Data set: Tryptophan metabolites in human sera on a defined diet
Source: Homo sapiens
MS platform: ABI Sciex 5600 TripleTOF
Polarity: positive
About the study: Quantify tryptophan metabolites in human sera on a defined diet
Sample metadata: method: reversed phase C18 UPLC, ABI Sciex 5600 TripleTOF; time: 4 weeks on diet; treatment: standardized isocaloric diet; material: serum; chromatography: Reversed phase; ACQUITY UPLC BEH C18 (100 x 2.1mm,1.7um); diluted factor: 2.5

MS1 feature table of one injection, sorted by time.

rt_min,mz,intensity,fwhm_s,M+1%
1.96,125.075,1.1e2,18,-
1.96,174.973,1.0e2,44,-
1.96,327.116,9.7e1,11,-
1.96,132.946,9.2e1,16,-
1.96,368.353,9.0e1,16,-
1.96,166.067,9.0e1,21,-
1.96,151.088,8.6e1,14,-
1.96,159.133,8.5e1,18,-
1.96,111.127,8.1e1,21,-
1.96,215.996,8.0e1,18,-
1.96,255.262,7.6e1,25,-
1.96,155.120,7.4e1,18,-
1.96,107.094,7.2e1,25,-
1.96,174.130,6.9e1,14,-
2.00,133.942,5.6e2,25,-
2.00,131.942,3.7e2,25,-
2.00,135.940,3.6e2,21,16
2.00,140.107,3.3e2,57,-
2.00,379.758,3.1e2,7,-
2.00,107.915,2.1e2,30,-
2.00,112.085,1.1e2,67,-
2.00,128.047,7.6e1,16,-
2.00,95.057,6.9e1,9,-
2.00,109.912,6.7e1,25,-
2.03,209.116,1.2e3,11,-
2.03,353.362,6.8e2,23,-
2.03,219.197,5.6e2,16,-
2.03,225.283,5.5e2,23,23
2.03,149.107,5.1e2,16,-
2.03,162.075,3.7e2,16,-
2.03,80.055,3.6e2,30,-
2.03,149.038,3.6e2,34,-
2.03,158.100,3.5e2,11,-
2.03,98.992,3.4e2,32,-
2.03,465.504,3.4e2,30,-
2.03,203.076,3.3e2,16,-
2.03,313.181,3.1e2,16,-
2.03,220.136,3.0e2,23,-
2.03,202.974,3.0e2,18,-
2.03,283.863,3.0e2,14,-
2.03,158.134,2.8e2,11,-
2.03,158.036,2.8e2,16,-
2.03,146.096,2.7e2,18,-
2.03,234.118,2.7e2,28,-
2.03,291.985,2.4e2,18,-
2.03,169.213,2.4e2,14,-
2.03,235.196,2.4e2,28,-
2.03,141.178,2.3e2,9,-
2.03,127.159,2.2e2,9,-
2.03,123.092,2.2e2,11,-
2.03,94.073,2.2e2,14,-
2.03,372.147,2.2e2,23,-
2.03,127.089,2.1e2,9,-
2.03,466.512,2.1e2,23,-
2.03,193.143,2.1e2,16,-
2.03,140.084,1.8e2,18,-
2.03,195.142,1.8e2,21,-
2.03,113.143,1.7e2,21,-
2.03,223.195,1.7e2,21,-
2.03,146.074,1.5e2,16,-
2.03,224.965,1.5e2,23,-
2.03,121.112,1.5e2,14,-
2.03,129.067,1.4e2,21,-
2.03,279.194,1.4e2,16,-
2.03,153.143,1.4e2,30,-
2.03,242.280,1.3e2,23,-
2.03,85.107,1.3e2,11,-
2.03,369.360,1.2e2,28,-
2.03,155.194,1.1e2,21,-
2.03,99.124,1.1e2,25,-
2.03,146.951,1.0e2,28,-
2.03,141.082,1.0e2,69,-
2.03,101.035,9.9e1,11,-
2.03,148.052,9.4e1,16,-
2.03,142.100,9.3e1,30,-
2.03,257.279,9.1e1,23,-
2.03,141.106,8.8e1,21,-
2.03,97.072,8.3e1,21,-
2.03,190.981,7.8e1,18,-
2.03,103.047,7.2e1,41,-
2.07,201.095,6.4e2,11,-
2.07,61.043,3.7e2,21,-
2.07,59.053,2.9e2,21,-
2.07,94.973,2.1e2,18,-
2.07,69.049,1.4e2,18,-
2.07,185.980,1.1e2,14,-
2.07,53.847,6.9e1,37,-
2.11,113.974,6.4e2,16,-
2.11,114.982,5.3e2,16,-
2.11,98.970,5.3e2,18,-
2.11,231.109,4.2e2,16,-
2.11,234.009,3.9e2,11,-
2.11,128.983,3.4e2,11,-
2.11,130.098,3.1e2,11,-
2.11,126.976,3.0e2,16,-
2.11,131.981,2.8e2,9,-
2.11,297.293,2.7e2,14,-
2.11,186.978,2.6e2,16,-
2.11,351.348,2.5e2,18,-
2.11,137.073,2.5e2,14,-
2.11,293.891,2.4e2,9,-
2.11,359.343,2.4e2,16,-
2.11,384.349,2.3e2,11,-
2.11,126.034,2.3e2,7,-
2.11,219.989,2.2e2,11,-
2.11,206.998,1.8e2,9,-
2.11,117.970,1.7e2,9,-
2.11,139.126,1.7e2,32,-
2.11,109.111,1.6e2,16,-
2.11,383.342,1.5e2,23,-
2.11,161.113,1.4e2,18,-
2.11,101.973,1.4e2,16,-
2.11,191.957,1.3e2,16,-
2.11,159.129,1.2e2,21,-
2.11,108.054,1.2e2,23,-
2.11,137.936,9.3e1,25,-
2.11,199.127,8.9e1,21,-
2.11,104.080,8.9e1,30,-
2.15,262.044,9.8e2,9,-
2.15,175.995,3.6e2,11,-
2.15,173.096,3.4e2,16,-
2.15,160.113,3.3e2,9,-
2.15,157.982,3.3e2,16,-
2.15,153.003,2.9e2,14,-
2.15,217.029,1.9e2,11,-
2.15,188.986,1.3e2,7,-
2.15,111.972,1.2e2,9,-
2.15,270.311,1.2e2,37,-
2.15,174.095,1.1e2,25,-
2.15,124.050,1.1e2,25,-
2.15,175.133,1.0e2,21,-
2.15,118.133,9.1e1,30,-
2.15,227.163,7.5e1,25,-
2.15,177.073,7.2e1,14,-
2.19,234.045,8.6e2,9,-
2.19,258.150,7.7e2,12,-
2.19,203.995,4.3e2,11,-
2.19,155.019,4.2e2,11,-
2.19,247.990,3.7e2,11,-
2.19,189.028,3.2e2,9,-
2.19,167.075,2.6e2,23,-
2.19,253.986,1.4e2,11,-
2.19,129.984,1.1e2,16,-
2.19,171.166,1.0e2,25,-
2.19,204.025,1.0e2,11,-
2.19,139.977,7.2e1,7,-
2.23,119.719,9.1e2,7,-
2.23,188.089,6.1e2,14,-
2.23,165.584,6.1e2,7,-
2.23,91.061,5.4e2,9,-
2.23,79.060,5.2e2,7,-
2.23,77.044,4.7e2,7,-
2.23,148.090,4.0e2,7,-
2.23,93.078,3.9e2,12,-
2.23,279.190,1.2e2,32,-
2.34,183.132,2.5e2,18,-
2.34,201.074,1.6e2,21,-
2.42,146.078,2.5e2,9,-
2.42,101.069,2.5e2,9,-
2.42,258.921,1.5e2,16,-
2.42,218.012,1.2e2,14,-
2.46,247.156,6.5e2,14,-
2.46,262.149,5.1e2,7,-
2.46,131.942,1.3e2,23,-
2.46,126.971,1.3e2,9,-
2.46,250.067,1.1e2,9,-
2.46,197.112,1.0e2,14,-
2.46,179.125,7.6e1,18,-
2.46,225.985,7.6e1,30,-
2.49,151.077,4.0e2,9,-
2.49,243.112,2.1e2,21,-
2.49,139.089,1.6e2,9,-
2.49,246.890,1.4e2,14,-
2.49,290.127,1.2e2,9,-
2.49,83.056,9.4e1,46,-
2.49,118.950,8.8e1,25,-
2.49,119.099,7.7e1,14,-
2.49,69.038,6.7e1,18,-
2.49,169.924,6.6e1,18,-
2.53,221.178,1.0e2,60,-
2.53,218.891,9.7e1,16,-
2.53,147.966,9.0e1,25,-
2.53,182.982,8.3e1,16,-
2.53,163.957,8.2e1,21,-
2.53,179.003,7.1e1,11,-
2.57,279.132,5.3e2,11,-
2.57,202.104,3.0e2,25,-
2.57,262.889,1.4e2,21,-
2.57,137.078,1.2e2,21,-
2.57,122.976,1.1e2,51,-
2.57,369.362,1.0e2,34,-
2.57,101.949,8.7e1,37,-
2.57,327.121,8.7e1,28,-
2.61,89.947,1.1e3,23,-
2.61,186.078,9.4e2,44,-
2.61,195.934,9.1e2,18,-
2.61,141.973,7.3e2,21,-
2.61,217.130,6.7e2,14,26
2.61,391.334,6.7e2,12,-
2.61,225.284,6.6e2,16,-
2.61,98.970,6.6e2,21,-
2.61,186.976,6.3e2,18,-
2.61,143.973,6.3e2,25,-
2.61,97.975,6.0e2,25,-
2.61,98.068,5.7e2,12,-
2.61,114.981,5.1e2,23,-
2.61,128.963,4.9e2,23,-
2.61,185.102,4.9e2,12,-
2.61,129.081,4.7e2,34,-
2.61,99.977,4.6e2,23,-
2.61,118.097,4.5e2,18,-
2.61,465.506,4.3e2,16,-
2.61,241.281,4.2e2,30,-
2.61,126.978,3.9e2,62,-
2.61,149.107,3.7e2,21,-
2.61,351.349,3.5e2,14,-
2.61,157.983,3.5e2,23,-
2.61,239.116,3.3e2,16,-
2.61,236.967,3.3e2,25,-
2.61,100.965,3.3e2,23,-
2.61,155.097,3.2e2,21,-
2.61,141.003,3.2e2,44,-
2.61,205.110,3.1e2,21,-
2.61,187.082,3.0e2,14,-
2.61,84.966,2.7e2,21,-
2.61,145.969,2.6e2,23,-
2.61,110.070,2.6e2,12,-
2.61,384.349,2.6e2,16,-
2.61,241.911,2.5e2,16,-
2.61,217.884,2.4e2,12,-
2.61,355.154,2.4e2,14,-
2.61,132.078,2.4e2,25,-
2.61,243.012,2.4e2,7,-
2.61,335.168,2.4e2,9,-
2.61,173.097,2.2e2,12,-
2.61,142.980,2.2e2,12,-
2.61,171.166,2.1e2,14,-
2.61,194.138,2.1e2,21,-
2.61,297.292,1.9e2,18,-
2.61,274.046,1.9e2,14,-
2.61,209.961,1.9e2,9,-
2.61,220.206,1.9e2,55,-
2.61,385.357,1.8e2,14,-
2.61,367.344,1.8e2,25,-
2.61,141.106,1.7e2,16,-
2.61,139.053,1.7e2,16,-
2.61,339.311,1.7e2,18,-
2.61,110.969,1.7e2,23,-
2.61,182.101,1.6e2,34,-
2.61,181.115,1.5e2,21,-
2.61,168.086,1.5e2,23,-
2.61,111.972,1.5e2,44,-
2.61,174.094,1.4e2,18,-
2.61,173.980,1.4e2,12,-
2.61,140.002,1.4e2,30,-
2.61,142.101,1.4e2,11,-
2.61,243.911,1.4e2,21,-
2.61,125.072,1.3e2,16,-
2.61,100.941,1.3e2,14,-
2.61,197.982,1.2e2,16,-
2.61,163.092,1.2e2,21,-
2.61,175.058,1.2e2,11,-
2.61,219.992,1.2e2,28,-
2.61,96.053,1.2e2,44,-
2.61,125.997,1.2e2,44,-
2.61,143.003,1.2e2,7,-
2.61,223.933,1.1e2,25,-
2.61,121.076,1.1e2,18,-
2.61,327.117,1.0e2,23,-
2.61,130.021,1.0e2,14,-
2.61,124.053,9.4e1,30,-
2.61,153.071,9.2e1,21,-
2.61,103.966,9.0e1,48,-
2.61,140.084,8.6e1,18,-
2.61,111.127,7.6e1,12,-
2.61,133.113,7.4e1,18,-
2.61,75.049,7.0e1,78,-
2.61,144.997,6.8e1,18,-
2.65,144.080,1.1e3,12,-
2.65,166.065,4.8e2,9,-
2.65,126.067,2.8e2,16,-
2.65,70.070,2.1e2,14,-
2.65,171.097,1.7e2,16,-
2.65,139.124,1.6e2,21,-
2.65,187.129,9.9e1,12,-
2.65,383.343,9.7e1,44,-
2.65,163.128,7.7e1,25,-
2.65,102.063,7.0e1,18,-
2.69,199.130,2.8e2,25,-
2.69,167.088,1.8e2,21,-
2.69,146.132,1.7e2,32,-
2.69,230.127,1.3e2,48,-
2.69,172.115,1.1e2,25,-
2.69,197.927,1.0e2,21,-
2.69,156.093,7.3e1,18,-
2.69,133.041,7.2e1,74,-
2.69,155.124,6.8e1,11,-
2.72,169.115,5.1e2,14,-
2.72,199.014,3.6e2,14,-
2.72,373.208,3.5e2,11,-
2.72,56.053,2.5e2,16,-
2.72,217.028,1.9e2,16,-
2.72,72.086,9.9e1,28,-
2.72,108.054,8.9e1,44,-
2.80,173.147,1.7e2,25,-
2.80,201.104,1.4e2,7,-
2.80,171.098,1.1e2,14,-
2.80,303.921,1.0e2,39,-
2.80,358.245,8.7e1,30,-
2.80,223.091,8.5e1,18,-
2.84,125.081,3.7e2,11,-
2.84,161.027,2.8e2,9,-
2.84,229.092,1.7e2,12,-
2.84,371.364,1.2e2,12,-
2.84,157.100,1.1e2,16,-
2.84,372.149,9.8e1,25,-
2.84,87.051,6.7e1,57,-
2.88,127.051,3.2e2,16,-
2.88,212.090,1.9e2,9,-
2.88,135.958,1.9e2,23,-
2.88,211.130,1.7e2,21,-
2.88,209.146,1.7e2,12,-
2.88,114.067,1.7e2,7,-
2.88,197.150,1.4e2,23,-
2.88,153.107,9.4e1,23,-
2.88,188.112,9.4e1,16,-
2.88,107.095,8.7e1,25,-
2.88,282.314,7.6e1,14,-
2.88,125.109,6.6e1,30,-
2.92,129.067,1.2e2,18,-
2.92,100.120,1.1e2,34,-
2.92,182.982,9.2e1,16,-
2.95,173.110,5.5e2,9,-
2.95,123.067,3.7e2,51,-
2.95,271.297,2.4e2,9,-
2.95,465.505,2.3e2,16,-
2.95,116.081,1.6e2,28,-
2.95,197.937,1.5e2,14,-
2.95,138.068,1.3e2,9,-
2.95,381.328,1.3e2,16,-
2.95,227.129,1.2e2,18,-
2.95,184.905,1.1e2,57,-
2.95,138.991,8.7e1,25,-
2.95,183.126,8.7e1,25,-
2.95,172.995,8.4e1,48,-
2.95,152.086,7.9e1,34,-
2.95,158.018,6.8e1,44,-
2.99,184.117,2.2e2,23,-
2.99,125.073,1.8e2,16,-
2.99,279.127,1.4e2,21,-
2.99,168.119,9.5e1,41,-
2.99,195.973,7.5e1,21,-
2.99,85.948,6.9e1,57,-
3.03,185.005,2.4e2,11,-
3.03,200.095,2.3e2,16,-
3.03,110.019,2.3e2,18,-
3.03,151.126,2.2e2,28,-
3.03,341.137,2.2e2,44,-
3.03,90.954,2.1e2,23,-
3.03,179.127,2.1e2,14,-
3.03,125.977,2.1e2,11,-
3.03,238.979,1.9e2,16,-
3.03,270.311,1.5e2,21,-
3.03,351.344,1.5e2,16,-
3.03,162.014,1.4e2,21,-
3.03,139.975,1.4e2,11,-
3.03,101.068,1.4e2,21,-
3.03,392.336,1.4e2,41,-
3.03,218.130,1.3e2,16,-
3.03,262.889,1.3e2,23,-
3.03,111.017,1.2e2,18,-
3.03,100.941,1.2e2,18,-
3.03,221.179,8.7e1,37,-
3.03,179.093,7.8e1,21,-
3.03,146.947,7.1e1,32,-
3.07,113.070,5.7e2,14,-
3.07,160.111,5.3e2,11,-
3.07,141.069,5.1e2,9,-
3.07,130.172,4.7e2,7,-
3.07,102.100,4.7e2,9,-
3.07,115.064,4.4e2,7,-
3.07,225.099,4.1e2,21,-
3.07,91.061,4.0e2,9,-
3.07,142.079,3.6e2,11,-
3.07,149.075,2.2e2,11,-
3.07,95.057,1.6e2,41,-
3.07,175.104,1.3e2,16,-
3.07,186.132,1.1e2,30,-
3.11,217.130,8.3e2,9,-
3.11,185.101,5.9e2,14,-
3.11,195.143,3.0e2,23,-
3.11,274.046,1.5e2,18,-
3.15,199.117,2.7e2,14,-
3.15,202.129,1.5e2,51,-
3.15,115.096,1.1e2,48,-
3.15,230.971,7.3e1,28,-
3.15,245.882,6.4e1,34,-
3.18,112.086,2.8e2,14,-
3.22,158.097,7.5e2,12,-
3.22,137.075,2.3e2,25,-
